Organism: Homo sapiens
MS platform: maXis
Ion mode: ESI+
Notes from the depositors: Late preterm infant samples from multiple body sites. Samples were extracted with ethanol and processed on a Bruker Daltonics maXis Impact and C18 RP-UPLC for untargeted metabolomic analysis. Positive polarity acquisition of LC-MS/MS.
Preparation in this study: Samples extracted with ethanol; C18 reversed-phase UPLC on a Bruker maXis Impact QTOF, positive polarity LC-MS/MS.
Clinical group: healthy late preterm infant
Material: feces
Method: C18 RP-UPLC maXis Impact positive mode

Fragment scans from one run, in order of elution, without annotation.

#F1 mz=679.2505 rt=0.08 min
m=337.1043 h=42
m=338.1072 h=9
m=365.1356 h=100
m=366.1385 h=21

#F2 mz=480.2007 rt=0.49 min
m=120.0806 h=100
m=121.0849 h=7
m=138.0541 h=6
m=149.0603 h=11
m=166.0857 h=85
m=167.0907 h=11

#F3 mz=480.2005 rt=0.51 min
m=120.0806 h=100
m=121.0829 h=10
m=131.0495 h=5
m=149.0605 h=8
m=166.0860 h=98
m=167.0906 h=10
m=337.1021 h=8

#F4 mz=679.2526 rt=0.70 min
m=337.1041 h=41
m=338.1073 h=10
m=365.1357 h=100
m=366.1405 h=21

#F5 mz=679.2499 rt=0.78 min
m=337.1040 h=51
m=338.1085 h=10
m=365.1364 h=100
m=366.1400 h=21

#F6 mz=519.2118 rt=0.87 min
m=144.0813 h=4
m=146.0592 h=9
m=188.0712 h=100
m=189.0745 h=12
m=205.0984 h=25
m=206.0992 h=5
m=337.1036 h=25

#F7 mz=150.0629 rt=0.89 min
m=77.0385 h=21
m=95.0493 h=26
m=105.0354 h=100
m=106.0387 h=10
m=109.0764 h=10
m=110.0843 h=5

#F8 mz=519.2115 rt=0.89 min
m=144.0786 h=4
m=146.0604 h=13
m=188.0706 h=100
m=189.0737 h=13
m=205.0978 h=27
m=206.0972 h=5
m=337.1038 h=25

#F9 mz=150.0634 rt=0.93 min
m=77.0400 h=16
m=95.0501 h=29
m=105.0346 h=100
m=106.0413 h=5
m=109.0764 h=4

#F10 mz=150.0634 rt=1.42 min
m=77.0396 h=23
m=95.0491 h=31
m=105.0352 h=100
m=106.0400 h=5

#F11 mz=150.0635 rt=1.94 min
m=77.0395 h=25
m=95.0491 h=27
m=96.0535 h=4
m=105.0051 h=4
m=105.0348 h=100
m=106.0484 h=8
m=150.0652 h=5

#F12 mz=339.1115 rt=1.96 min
m=105.0346 h=21
m=163.0762 h=16
m=169.0204 h=4
m=217.0433 h=8
m=235.0520 h=5
m=337.1058 h=100

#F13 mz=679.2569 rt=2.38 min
m=337.1056 h=47
m=338.1113 h=12
m=365.1393 h=100
m=366.1418 h=26

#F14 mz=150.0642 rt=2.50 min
m=77.0409 h=21
m=95.0508 h=30
m=105.0350 h=100
m=106.0389 h=6
m=107.0499 h=8

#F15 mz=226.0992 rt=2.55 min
m=95.0522 h=5
m=105.0359 h=9
m=123.0543 h=4
m=125.1069 h=4
m=129.0723 h=4
m=149.0609 h=12
m=150.0667 h=4
m=154.0678 h=4
m=157.0193 h=5
m=184.0746 h=7
m=185.0849 h=5
m=198.0781 h=4
m=210.0793 h=5
m=226.0994 h=100

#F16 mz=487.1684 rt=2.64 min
m=209.0809 h=41
m=210.0827 h=6
m=301.0762 h=100
m=302.0784 h=15

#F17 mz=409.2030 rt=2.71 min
m=106.0293 h=3
m=124.0409 h=5
m=230.1426 h=4
m=268.0876 h=4
m=391.2004 h=85
m=392.2024 h=11
m=407.1963 h=11
m=409.2021 h=100

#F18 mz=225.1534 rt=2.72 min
m=95.0612 h=12
m=96.0702 h=23
m=109.0757 h=8
m=110.0849 h=6
m=179.1559 h=38
m=207.1516 h=100
m=208.1536 h=11

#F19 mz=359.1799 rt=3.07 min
m=95.0489 h=4
m=99.0503 h=5
m=105.0354 h=38
m=106.0395 h=9
m=141.1014 h=4
m=149.0616 h=7
m=151.0773 h=5
m=161.0600 h=5
m=163.0782 h=60
m=164.0806 h=6
m=167.0785 h=7
m=181.0515 h=16
m=183.1113 h=5
m=197.0498 h=6
m=199.0673 h=25
m=200.1469 h=5
m=215.0646 h=19
m=217.0768 h=84
m=218.0793 h=7
m=233.0740 h=21
m=235.0897 h=100
m=236.0870 h=5
m=237.0968 h=7

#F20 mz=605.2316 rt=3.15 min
m=85.0290 h=3
m=123.0447 h=4
m=151.0423 h=4
m=163.0773 h=6
m=167.0727 h=12
m=181.0624 h=4
m=189.0534 h=4
m=249.1161 h=9
m=250.1198 h=6
m=251.1220 h=3
m=265.1161 h=5
m=265.1411 h=5
m=267.1608 h=8
m=291.1264 h=76
m=292.1259 h=11
m=293.1392 h=7
m=294.1378 h=3
m=337.1122 h=22
m=338.1147 h=6
m=365.1447 h=22
m=445.1942 h=19
m=446.1907 h=3
m=590.2108 h=3
m=605.2329 h=100

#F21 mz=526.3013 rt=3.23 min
m=87.0458 h=11
m=137.0608 h=7
m=143.0883 h=6
m=151.0416 h=7
m=163.0805 h=6
m=167.0761 h=12
m=181.0530 h=59
m=193.0449 h=5
m=219.1040 h=11
m=265.1479 h=16
m=267.1615 h=19
m=269.1396 h=9
m=275.0846 h=8
m=283.1568 h=19
m=299.1226 h=6
m=307.1563 h=11
m=337.1123 h=13
m=526.3007 h=100

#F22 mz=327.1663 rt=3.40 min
m=103.0567 h=7
m=105.0710 h=4
m=122.0379 h=7
m=131.0511 h=16
m=133.0673 h=15
m=135.0834 h=9
m=137.0626 h=100
m=138.0660 h=9
m=145.0671 h=7
m=151.0783 h=12
m=157.0688 h=4
m=163.0787 h=30
m=175.0777 h=5
m=203.0652 h=6
m=247.0889 h=6
m=283.1279 h=5
m=301.1399 h=9
m=307.2078 h=8
m=325.1698 h=6
m=325.2096 h=20

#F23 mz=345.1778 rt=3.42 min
m=91.0584 h=5
m=103.0564 h=12
m=105.0357 h=62
m=105.0725 h=5
m=106.0393 h=12
m=122.0394 h=7
m=125.0626 h=4
m=131.0531 h=13
m=133.0692 h=11
m=135.0834 h=9
m=137.0624 h=100
m=138.0634 h=4
m=145.0676 h=4
m=149.0621 h=5
m=153.0578 h=7
m=163.0788 h=82
m=164.0827 h=11
m=181.0535 h=38
m=191.0370 h=9
m=199.1852 h=26
m=245.0758 h=22
m=263.0884 h=10
m=319.1172 h=7

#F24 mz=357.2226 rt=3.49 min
m=79.0573 h=6
m=81.0725 h=13
m=84.0836 h=16
m=95.0886 h=7
m=99.0462 h=19
m=102.0947 h=14
m=105.0361 h=21
m=115.0430 h=26
m=123.1191 h=43
m=131.0894 h=7
m=137.0621 h=8
m=140.1463 h=6
m=143.0976 h=39
m=144.0717 h=7
m=145.0515 h=41
m=146.0539 h=6
m=151.0416 h=6
m=153.0587 h=9
m=153.0940 h=7
m=159.0691 h=70
m=161.0637 h=7
m=163.0789 h=42
m=181.0526 h=11
m=202.1120 h=90
m=203.1236 h=7
m=216.1274 h=100
m=217.1284 h=10
m=245.0747 h=19
m=245.1581 h=10
m=247.0863 h=7
m=250.1623 h=14
m=263.0833 h=11
m=268.1087 h=6
m=341.2528 h=7
m=355.1830 h=7
m=355.2347 h=10

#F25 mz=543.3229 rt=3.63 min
m=84.0833 h=5
m=130.0894 h=31
m=131.0923 h=4
m=181.0529 h=12
m=283.1573 h=10
m=337.1126 h=14
m=382.3188 h=7
m=445.3528 h=100
m=446.3558 h=38
m=463.3651 h=13
m=464.3692 h=5
m=543.3240 h=41

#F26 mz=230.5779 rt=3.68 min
m=77.0417 h=9
m=95.0519 h=9
m=105.0368 h=100
m=106.0404 h=9
m=149.0636 h=53
m=150.0670 h=8
m=160.9955 h=11
m=163.0326 h=5
m=179.0065 h=30
m=197.0174 h=52
m=198.0217 h=4
m=215.0282 h=72
m=216.0324 h=6

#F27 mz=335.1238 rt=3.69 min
m=105.0365 h=87
m=106.0399 h=7
m=145.0211 h=8
m=149.0636 h=20
m=160.9954 h=10
m=163.0320 h=20
m=179.0066 h=23
m=181.0427 h=15
m=197.0174 h=39
m=207.0597 h=13
m=215.0284 h=56
m=216.0322 h=5
m=225.0700 h=10
m=230.0764 h=100
m=231.0788 h=4
m=249.0508 h=7
m=267.0613 h=33
m=285.0721 h=48
m=286.0753 h=6

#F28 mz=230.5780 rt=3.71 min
m=77.0420 h=8
m=95.0519 h=12
m=105.0368 h=100
m=106.0402 h=10
m=149.0636 h=50
m=150.0673 h=7
m=160.9957 h=14
m=163.0332 h=6
m=179.0063 h=27
m=197.0173 h=49
m=198.0207 h=4
m=215.0282 h=69
m=216.0327 h=6

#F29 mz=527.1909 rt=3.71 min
m=153.0588 h=9
m=181.0544 h=100
m=182.0578 h=10
m=185.0856 h=23
m=199.0654 h=5
m=325.1005 h=6

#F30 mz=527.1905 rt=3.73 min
m=153.0587 h=10
m=181.0542 h=100
m=182.0578 h=10
m=185.0855 h=22
m=199.0650 h=5
m=325.1005 h=5
